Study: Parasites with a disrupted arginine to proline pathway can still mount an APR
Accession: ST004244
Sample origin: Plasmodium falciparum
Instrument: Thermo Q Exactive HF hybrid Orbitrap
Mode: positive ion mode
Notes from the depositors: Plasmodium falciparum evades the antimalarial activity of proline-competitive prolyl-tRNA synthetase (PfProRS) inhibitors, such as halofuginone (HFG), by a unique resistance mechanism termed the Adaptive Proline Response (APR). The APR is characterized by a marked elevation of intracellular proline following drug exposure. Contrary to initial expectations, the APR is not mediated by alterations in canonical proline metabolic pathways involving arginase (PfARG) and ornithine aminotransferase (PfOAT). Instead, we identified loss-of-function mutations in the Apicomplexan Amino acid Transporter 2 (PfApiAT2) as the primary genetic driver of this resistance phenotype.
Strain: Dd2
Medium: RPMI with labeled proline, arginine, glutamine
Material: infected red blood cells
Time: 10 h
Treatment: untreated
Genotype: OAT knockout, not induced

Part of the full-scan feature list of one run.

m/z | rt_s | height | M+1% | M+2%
118.065 | 749 | 7.9e5 | - | -
141.958 | 749 | 4.0e5 | - | -
72.081 | 749 | 3.9e5 | - | -
124.087 | 749 | 5.2e5 | - | -
100.076 | 750 | 3.6e6 | - | -
163.133 | 750 | 9.2e5 | 10 | -
167.013 | 750 | 6.8e5 | - | -
84.960 | 750 | 6.1e5 | - | -
187.225 | 751 | 1.4e6 | - | -
141.000 | 751 | 1.0e6 | - | -
147.168 | 752 | 2.4e6 | - | -
125.986 | 752 | 1.6e6 | - | -
167.013 | 752 | 6.6e5 | - | -
112.112 | 752 | 5.3e5 | - | -
163.133 | 752 | 7.9e5 | - | -
124.087 | 752 | 4.9e5 | - | -
141.958 | 752 | 4.2e5 | 5 | -
118.065 | 752 | 7.7e5 | - | -
199.189 | 752 | 7.6e5 | 7 | -
194.154 | 752 | 4.0e5 | - | -
158.027 | 752 | 3.2e6 | - | -
100.076 | 753 | 3.8e6 | - | -
141.000 | 753 | 1.1e6 | - | -
118.065 | 753 | 8.0e5 | - | -
129.139 | 754 | 1.8e6 | - | -
100.076 | 754 | 3.4e6 | - | -
74.096 | 754 | 1.2e6 | - | -
141.959 | 754 | 4.1e5 | - | -
144.982 | 754 | 4.0e5 | - | -
172.133 | 755 | 9.6e5 | - | -
163.133 | 755 | 8.6e5 | - | -
197.173 | 755 | 5.7e5 | - | -
124.087 | 755 | 5.1e5 | - | -
184.073 | 755 | 2.4e6 | - | -
125.986 | 755 | 1.8e6 | - | -
129.139 | 755 | 1.7e6 | - | -
130.159 | 755 | 9.0e5 | - | -
167.013 | 755 | 7.8e5 | - | -
112.112 | 755 | 5.0e5 | - | -
171.149 | 755 | 4.3e5 | - | -
100.076 | 755 | 3.7e6 | - | -
158.027 | 755 | 2.8e6 | - | -
74.096 | 755 | 1.0e6 | - | -
141.000 | 755 | 1.0e6 | - | -
84.960 | 756 | 6.7e5 | - | -
194.154 | 756 | 4.1e5 | - | -
124.087 | 756 | 5.2e5 | - | -
141.959 | 757 | 4.6e5 | 5 | -
84.960 | 757 | 5.9e5 | - | -
194.154 | 757 | 4.3e5 | - | -
187.225 | 758 | 1.4e6 | - | -
141.000 | 758 | 1.1e6 | - | -
141.958 | 759 | 4.4e5 | - | -
144.982 | 759 | 4.2e5 | - | -
100.076 | 759 | 3.7e6 | - | -
129.139 | 759 | 1.7e6 | - | -
172.133 | 759 | 9.5e5 | - | -
163.133 | 759 | 8.6e5 | - | -
112.112 | 759 | 5.5e5 | - | -
124.087 | 759 | 4.9e5 | - | -
197.173 | 759 | 5.2e5 | 7 | 3
172.133 | 760 | 7.8e5 | - | -
172.133 | 761 | 8.7e5 | - | -
84.960 | 761 | 6.1e5 | - | -
100.076 | 761 | 3.8e6 | - | -
125.986 | 761 | 1.7e6 | - | -
118.086 | 761 | 1.3e6 | - | -
74.096 | 761 | 1.1e6 | - | -
172.133 | 761 | 9.0e5 | - | -
130.159 | 761 | 8.6e5 | - | -
163.133 | 761 | 8.4e5 | - | -
197.173 | 761 | 5.6e5 | - | -
141.958 | 761 | 4.8e5 | - | -
182.985 | 761 | 4.0e5 | - | -
194.154 | 761 | 4.2e5 | - | -
74.096 | 762 | 1.0e6 | - | -
100.076 | 762 | 3.7e6 | - | -
141.000 | 762 | 1.0e6 | - | -
214.083 | 763 | 4.3e5 | - | -
158.027 | 764 | 3.0e6 | - | -
141.000 | 764 | 9.9e5 | - | -
144.982 | 764 | 4.0e5 | - | -
129.139 | 764 | 1.4e6 | - | -
118.086 | 764 | 1.3e6 | - | -
74.096 | 764 | 1.1e6 | - | -
84.960 | 764 | 6.4e5 | - | -
112.112 | 764 | 4.2e5 | - | -
194.154 | 765 | 4.1e5 | - | -
129.139 | 766 | 1.3e6 | - | -
118.086 | 766 | 1.3e6 | - | -
130.159 | 766 | 7.6e5 | - | -
171.149 | 766 | 4.2e5 | - | -
172.133 | 766 | 9.1e5 | - | -
144.982 | 766 | 4.4e5 | - | -
112.112 | 766 | 4.1e5 | - | -
129.139 | 766 | 1.2e6 | - | -
197.173 | 767 | 5.2e5 | - | -
125.986 | 767 | 1.5e6 | - | -
231.116 | 767 | 1.1e6 | - | -
130.159 | 767 | 8.1e5 | - | -
112.112 | 767 | 4.2e5 | - | -
124.087 | 767 | 4.2e5 | - | -
100.076 | 768 | 3.7e6 | - | -
129.139 | 768 | 1.4e6 | - | -
172.133 | 768 | 8.9e5 | - | -
163.133 | 768 | 8.6e5 | - | -
167.013 | 768 | 6.6e5 | - | -
182.985 | 768 | 4.6e5 | - | -
74.096 | 769 | 1.0e6 | - | -
141.000 | 769 | 1.0e6 | - | -
141.958 | 769 | 5.2e5 | 4 | -
158.027 | 770 | 2.9e6 | - | -
172.133 | 770 | 9.0e5 | - | -
118.065 | 770 | 8.0e5 | - | -
125.986 | 770 | 1.6e6 | - | -
197.173 | 770 | 5.6e5 | - | -
144.982 | 770 | 4.2e5 | - | -
84.960 | 770 | 6.0e5 | - | -
100.076 | 771 | 3.6e6 | - | -
129.139 | 771 | 1.3e6 | - | -
144.982 | 772 | 4.7e5 | - | -
100.075 | 772 | 3.8e6 | - | -
74.096 | 772 | 1.2e6 | - | -
163.133 | 772 | 8.1e5 | - | -
167.013 | 772 | 6.1e5 | - | -
84.960 | 773 | 6.8e5 | - | -
158.027 | 773 | 3.0e6 | - | -
231.116 | 773 | 1.3e6 | - | -
141.000 | 773 | 1.1e6 | - | -
118.065 | 773 | 8.5e5 | - | -
141.959 | 773 | 5.8e5 | 4 | -
129.139 | 773 | 1.2e6 | - | -
172.133 | 773 | 9.5e5 | - | -
130.159 | 774 | 8.3e5 | - | -
84.960 | 774 | 6.2e5 | - | -
112.112 | 774 | 3.9e5 | - | -
199.189 | 774 | 6.8e5 | - | -
100.075 | 775 | 3.7e6 | - | -
158.027 | 775 | 2.9e6 | - | -
141.000 | 775 | 9.9e5 | - | -
74.096 | 775 | 1.0e6 | - | -
199.189 | 775 | 7.4e5 | - | -
197.173 | 776 | 5.8e5 | 6 | -
124.087 | 776 | 4.5e5 | - | -
194.154 | 776 | 4.3e5 | - | -
118.065 | 776 | 7.8e5 | - | -
74.096 | 776 | 1.1e6 | - | -
167.013 | 776 | 6.7e5 | - | -
124.087 | 777 | 4.6e5 | - | -
172.133 | 777 | 9.2e5 | - | -
84.960 | 777 | 6.1e5 | - | -
197.173 | 777 | 5.3e5 | 9 | -
118.086 | 777 | 1.2e6 | - | -
163.133 | 777 | 8.0e5 | - | -
182.985 | 777 | 4.8e5 | - | -
100.076 | 778 | 3.5e6 | - | -
118.065 | 778 | 6.9e5 | - | -
158.027 | 779 | 3.1e6 | - | -
130.159 | 779 | 8.3e5 | - | -
118.065 | 779 | 7.8e5 | - | -
125.986 | 780 | 1.6e6 | - | -
141.958 | 780 | 6.1e5 | - | -
158.027 | 780 | 3.5e6 | - | -
216.085 | 780 | 2.3e6 | - | -
231.116 | 780 | 1.3e6 | - | -
141.000 | 780 | 1.2e6 | - | -
100.076 | 781 | 3.6e6 | - | -
129.139 | 781 | 1.1e6 | - | -
197.173 | 781 | 5.3e5 | 6 | -
163.133 | 781 | 8.1e5 | - | -
141.958 | 781 | 6.1e5 | - | -
144.982 | 781 | 4.5e5 | - | -
194.154 | 781 | 4.2e5 | - | -
100.075 | 781 | 3.8e6 | - | -
141.000 | 781 | 1.2e6 | 8 | -
84.960 | 781 | 5.9e5 | - | -
194.154 | 782 | 4.2e5 | - | -
125.986 | 782 | 1.6e6 | - | -
182.985 | 782 | 4.7e5 | - | -
124.087 | 782 | 4.5e5 | - | -
141.958 | 783 | 6.8e5 | 5 | -
172.133 | 784 | 9.3e5 | - | -
163.133 | 784 | 8.8e5 | - | -
167.013 | 784 | 5.6e5 | - | -
74.096 | 784 | 1.0e6 | - | -
144.982 | 784 | 4.8e5 | - | -
125.986 | 785 | 1.6e6 | - | -
118.065 | 785 | 8.0e5 | - | -
124.087 | 785 | 4.1e5 | - | -
158.027 | 785 | 3.1e6 | - | -
187.225 | 786 | 1.4e6 | - | -
141.958 | 786 | 6.5e5 | - | -
215.089 | 786 | 4.3e5 | - | -
214.083 | 786 | 4.3e5 | - | -
158.027 | 787 | 3.1e6 | - | -
125.986 | 787 | 1.4e6 | - | -
129.139 | 787 | 1.1e6 | - | -
144.982 | 787 | 4.0e5 | - | -
100.076 | 788 | 3.4e6 | - | -
118.086 | 788 | 1.2e6 | - | -
